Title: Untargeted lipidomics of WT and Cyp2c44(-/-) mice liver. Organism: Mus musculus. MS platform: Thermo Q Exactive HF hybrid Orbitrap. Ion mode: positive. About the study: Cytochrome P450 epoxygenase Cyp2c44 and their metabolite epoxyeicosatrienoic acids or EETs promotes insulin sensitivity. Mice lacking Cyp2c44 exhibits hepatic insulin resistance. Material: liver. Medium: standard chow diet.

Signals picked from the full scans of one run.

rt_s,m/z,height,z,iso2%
366,850.4853,9.7e5,-,-
366,410.3732,9.5e5,-,-
366,644.3931,7.3e6,1,-
366,496.3398,6.9e6,1,-
366,676.4555,4.7e6,1,25
366,878.5421,4.7e6,1,-
366,536.3702,4.2e6,-,-
366,494.3242,4.0e6,1,-
366,442.3310,4.0e6,-,-
366,706.4308,3.8e6,1,-
366,527.3562,3.2e6,-,-
366,868.5348,3.2e6,-,-
366,910.5332,2.7e6,1,-
366,740.4356,2.6e6,-,-
366,334.1862,2.6e6,-,-
366,894.5464,2.4e6,1,-
366,496.3755,2.4e6,1,-
366,438.3928,2.4e6,1,-
366,924.5232,2.3e6,1,-
366,860.4932,2.3e6,1,-
366,994.5507,2.3e6,1,-
366,356.2949,2.2e6,-,-
366,467.2966,1.9e6,-,-
366,510.3200,1.9e6,-,-
366,522.3545,1.8e6,-,-
366,936.5475,1.5e6,-,-
366,510.3563,1.5e6,-,-
366,656.3927,1.5e6,-,-
366,580.3610,1.4e6,-,-
366,814.5235,1.3e6,1,-
366,758.5730,1.3e6,-,-
366,850.5786,1.3e6,-,-
366,441.3932,1.2e6,-,-
366,380.2280,1.1e6,-,-
366,535.3970,1.1e6,-,-
366,778.4868,1.1e6,-,-
366,694.4297,1.1e6,-,-
366,540.4634,1.0e6,-,-
366,452.3152,1.0e6,-,-
366,762.4910,9.2e5,-,-
